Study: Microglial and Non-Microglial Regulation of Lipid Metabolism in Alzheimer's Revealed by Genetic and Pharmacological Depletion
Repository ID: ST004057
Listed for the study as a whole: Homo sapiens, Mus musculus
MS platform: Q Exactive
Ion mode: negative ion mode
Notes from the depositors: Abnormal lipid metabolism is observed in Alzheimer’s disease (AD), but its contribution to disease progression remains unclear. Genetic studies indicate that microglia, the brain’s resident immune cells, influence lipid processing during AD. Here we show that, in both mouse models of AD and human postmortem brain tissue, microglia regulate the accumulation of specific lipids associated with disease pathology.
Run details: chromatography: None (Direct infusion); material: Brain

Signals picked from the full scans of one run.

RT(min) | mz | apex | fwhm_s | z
0.03 | 906.592 | 4.4e4 | 5 | -
0.05 | 913.460 | 5.0e4 | 5 | -
0.05 | 735.534 | 4.2e4 | 5 | -
0.08 | 684.470 | 5.2e4 | 4 | -
0.08 | 866.500 | 4.8e4 | 9 | -
0.08 | 796.462 | 4.8e4 | 5 | -
0.08 | 604.476 | 3.9e4 | 8 | -
0.09 | 880.511 | 5.2e4 | 4 | -
0.10 | 760.582 | 5.2e4 | 4 | -
0.10 | 506.322 | 3.9e4 | 2 | -
0.11 | 650.400 | 4.9e4 | 6 | -
0.11 | 892.925 | 4.4e4 | 5 | -
0.16 | 702.467 | 5.1e4 | 8 | -
0.16 | 843.590 | 4.5e4 | 7 | -
0.16 | 838.366 | 4.4e4 | 6 | -
0.16 | 605.470 | 4.0e4 | 7 | -
0.16 | 987.837 | 3.8e4 | 4 | -
0.17 | 820.849 | 4.4e4 | 7 | -
0.19 | 654.556 | 5.0e4 | 12 | -
0.19 | 783.470 | 4.1e4 | 5 | -
0.20 | 795.593 | 4.8e4 | 6 | -
0.21 | 904.594 | 5.2e4 | 15 | -
0.23 | 818.606 | 3.8e4 | 5 | -
0.23 | 685.551 | 4.0e4 | 4 | -
0.24 | 819.571 | 5.2e4 | 7 | -
0.24 | 783.569 | 4.6e4 | 5 | -
0.26 | 596.354 | 4.8e4 | 9 | -
0.26 | 857.536 | 4.8e4 | 9 | -
0.26 | 740.516 | 4.6e4 | 6 | -
0.26 | 685.588 | 4.4e4 | 7 | -
0.26 | 742.493 | 4.4e4 | 5 | -
0.27 | 776.494 | 5.1e4 | 5 | -
0.27 | 656.572 | 5.0e4 | 21 | -
0.27 | 860.552 | 4.6e4 | 13 | -
0.27 | 738.537 | 4.4e4 | 5 | -
0.28 | 782.405 | 4.2e4 | 8 | -
0.29 | 843.590 | 4.4e4 | 2 | -
0.29 | 880.511 | 4.1e4 | 5 | -
0.30 | 568.265 | 5.1e4 | 8 | -
0.30 | 761.486 | 4.7e4 | 5 | -
0.30 | 629.373 | 4.6e4 | 9 | -
0.30 | 754.938 | 4.3e4 | 7 | -
0.30 | 840.363 | 4.3e4 | 6 | -
0.30 | 893.617 | 4.1e4 | 4 | -
0.30 | 612.096 | 4.0e4 | 4 | -
0.30 | 558.403 | 4.0e4 | 3 | -
0.30 | 827.556 | 3.9e4 | 4 | -
0.30 | 613.493 | 3.7e4 | 5 | -
0.31 | 913.460 | 5.0e4 | 7 | -
0.31 | 783.567 | 3.9e4 | 3 | -
0.31 | 755.516 | 3.8e4 | 4 | -
0.33 | 875.489 | 5.1e4 | 12 | -
0.33 | 651.473 | 4.9e4 | 3 | -
0.35 | 760.582 | 4.7e4 | 4 | -
0.37 | 740.517 | 4.0e4 | 3 | -
0.37 | 944.425 | 4.6e4 | 6 | -
0.37 | 551.314 | 4.0e4 | 4 | -
0.38 | 837.472 | 5.0e4 | 6 | -
0.38 | 776.398 | 4.9e4 | 4 | -
0.39 | 816.545 | 5.2e4 | 6 | -
0.39 | 786.847 | 5.2e4 | 6 | -
0.39 | 907.596 | 4.6e4 | 8 | -
0.39 | 892.529 | 4.6e4 | 8 | -
0.39 | 740.424 | 3.9e4 | 3 | -
0.40 | 864.612 | 4.6e4 | 3 | -
0.41 | 838.519 | 3.7e4 | 6 | -
0.42 | 893.617 | 4.8e4 | 5 | -
0.43 | 879.522 | 4.4e4 | 8 | -
0.44 | 795.593 | 5.1e4 | 8 | -
0.45 | 860.552 | 4.1e4 | 3 | -
0.45 | 591.400 | 3.7e4 | 3 | -
0.47 | 790.416 | 5.2e4 | 20 | -
0.47 | 880.606 | 4.9e4 | 5 | -
0.48 | 738.537 | 4.4e4 | 5 | -
0.48 | 857.536 | 3.3e4 | 4 | -
0.49 | 590.497 | 5.1e4 | 22 | -
0.49 | 506.322 | 5.0e4 | 19 | -
0.49 | 554.951 | 4.9e4 | 7 | -
0.49 | 896.488 | 4.7e4 | 5 | -
0.49 | 626.525 | 4.4e4 | 7 | -
0.50 | 873.593 | 5.0e4 | 15 | -
0.50 | 838.536 | 4.9e4 | 3 | -
0.50 | 868.539 | 4.3e4 | 5 | -
0.51 | 826.348 | 5.1e4 | 20 | -
0.51 | 888.502 | 5.0e4 | 8 | -
0.51 | 807.504 | 4.6e4 | 7 | -
0.51 | 860.937 | 4.3e4 | 5 | -
0.51 | 714.504 | 4.0e4 | 3 | -
0.51 | 880.511 | 3.6e4 | 5 | -
0.52 | 796.463 | 5.2e4 | 8 | -
0.52 | 565.366 | 4.3e4 | 6 | -
0.53 | 900.482 | 5.1e4 | 7 | -
0.54 | 802.494 | 5.2e4 | 5 | -
0.54 | 896.514 | 3.7e4 | 5 | -
0.55 | 833.502 | 5.2e4 | 9 | -
0.55 | 970.918 | 4.9e4 | 10 | -
0.56 | 656.572 | 4.7e4 | 17 | -
0.56 | 834.576 | 4.3e4 | 4 | -
0.56 | 831.628 | 4.2e4 | 5 | -
0.56 | 913.460 | 4.2e4 | 4 | -
0.56 | 877.528 | 4.1e4 | 6 | -
0.57 | 844.483 | 5.0e4 | 11 | -
0.57 | 761.486 | 3.8e4 | 7 | -
0.58 | 804.934 | 4.4e4 | 7 | -
0.59 | 873.520 | 3.3e4 | 5 | -
0.60 | 875.489 | 4.5e4 | 6 | -
0.61 | 888.502 | 4.4e4 | 3 | -
0.63 | 559.950 | 5.2e4 | 7 | -
0.63 | 866.500 | 4.7e4 | 4 | -
0.63 | 641.524 | 4.6e4 | 22 | -
0.63 | 732.551 | 4.0e4 | 5 | -
0.63 | 885.473 | 3.7e4 | 4 | -
0.64 | 919.597 | 5.2e4 | 10 | -
0.64 | 741.500 | 4.5e4 | 4 | -
0.64 | 926.516 | 3.6e4 | 4 | -
0.64 | 879.521 | 5.0e4 | 8 | -
0.64 | 923.609 | 4.4e4 | 10 | -
0.65 | 820.538 | 5.2e4 | 20 | -
0.65 | 840.363 | 3.9e4 | 5 | -
0.66 | 942.428 | 4.4e4 | 5 | -
0.66 | 742.937 | 4.4e4 | 5 | -
0.66 | 501.963 | 3.8e4 | 4 | -
0.68 | 592.946 | 4.9e4 | 5 | -
0.69 | 913.460 | 4.3e4 | 5 | -
0.71 | 823.539 | 3.7e4 | 5 | -
0.71 | 795.593 | 4.7e4 | 11 | -
0.72 | 794.504 | 4.3e4 | 4 | -
0.73 | 791.596 | 3.2e4 | 5 | -
0.74 | 970.917 | 4.6e4 | 6 | -
0.74 | 860.937 | 4.5e4 | 9 | -
0.74 | 864.501 | 4.1e4 | 5 | -
0.74 | 794.494 | 4.1e4 | 5 | -
0.74 | 932.492 | 3.9e4 | 3 | -
0.74 | 873.520 | 3.8e4 | 4 | -
0.74 | 900.482 | 3.8e4 | 3 | -
0.75 | 760.413 | 4.1e4 | 8 | -
0.75 | 745.414 | 4.1e4 | 4 | -
0.75 | 565.366 | 3.9e4 | 9 | -
0.75 | 896.486 | 3.5e4 | 7 | -
0.77 | 875.489 | 4.9e4 | 7 | -
0.77 | 906.592 | 3.5e4 | 5 | -
0.77 | 878.636 | 3.3e4 | 4 | -
0.78 | 651.472 | 5.0e4 | 12 | -
0.78 | 848.562 | 3.8e4 | 4 | -
0.78 | 750.480 | 3.7e4 | 7 | -
0.80 | 852.524 | 5.2e4 | 6 | -
0.81 | 898.505 | 5.2e4 | 11 | -
0.81 | 802.493 | 5.1e4 | 11 | -
0.81 | 826.935 | 4.6e4 | 6 | -
0.81 | 702.467 | 3.3e4 | 4 | -
0.82 | 945.501 | 4.0e4 | 4 | -
0.83 | 858.549 | 4.9e4 | 4 | -
0.83 | 903.520 | 4.8e4 | 5 | -
0.83 | 867.665 | 3.5e4 | 5 | -
0.84 | 837.472 | 4.9e4 | 7 | -
0.85 | 659.943 | 5.0e4 | 15 | -
0.85 | 606.886 | 4.1e4 | 7 | -
0.85 | 558.402 | 4.0e4 | 3 | -
0.85 | 838.536 | 3.8e4 | 3 | -
0.86 | 796.463 | 5.3e4 | 8 | -
0.86 | 884.470 | 4.5e4 | 20 | -
0.86 | 780.582 | 4.5e4 | 13 | -
0.86 | 792.933 | 3.7e4 | 4 | -
0.87 | 876.932 | 5.0e4 | 23 | -
0.87 | 641.524 | 4.9e4 | 9 | -
0.87 | 877.528 | 4.4e4 | 5 | -
0.87 | 651.472 | 3.9e4 | 6 | -
0.88 | 732.551 | 4.7e4 | 5 | -
0.88 | 905.516 | 4.6e4 | 6 | -
0.88 | 568.265 | 4.5e4 | 6 | -
0.88 | 760.413 | 4.1e4 | 4 | -
0.89 | 831.485 | 4.9e4 | 9 | -
0.90 | 740.519 | 4.8e4 | 7 | -
0.90 | 890.681 | 4.6e4 | 4 | -
0.91 | 741.500 | 4.9e4 | 12 | -
0.91 | 714.503 | 4.6e4 | 10 | -
0.93 | 822.478 | 4.8e4 | 8 | -
0.93 | 826.348 | 4.2e4 | 5 | -
0.93 | 650.400 | 3.7e4 | 4 | -
0.94 | 819.609 | 4.4e4 | 4 | -
0.95 | 858.550 | 5.3e4 | 14 | -
0.96 | 879.521 | 5.0e4 | 8 | -
0.97 | 824.471 | 5.2e4 | 30 | -
0.97 | 826.936 | 5.0e4 | 5 | -
0.98 | 833.544 | 5.0e4 | 7 | -
0.99 | 718.537 | 4.6e4 | 4 | -
1.00 | 875.488 | 4.8e4 | 6 | -
1.00 | 736.437 | 4.4e4 | 5 | -
1.00 | 840.363 | 4.4e4 | 12 | -
1.00 | 889.668 | 4.4e4 | 3 | -
1.00 | 566.950 | 4.2e4 | 4 | -
1.00 | 893.616 | 3.9e4 | 7 | -
1.00 | 822.477 | 3.8e4 | 4 | -
1.02 | 565.367 | 4.1e4 | 10 | -
1.03 | 866.515 | 4.3e4 | 4 | -
1.03 | 870.618 | 4.1e4 | 5 | -
1.03 | 848.515 | 4.0e4 | 3 | -
1.03 | 500.252 | 3.6e4 | 4 | -
1.05 | 904.926 | 4.9e4 | 4 | -
1.05 | 920.589 | 3.7e4 | 5 | -
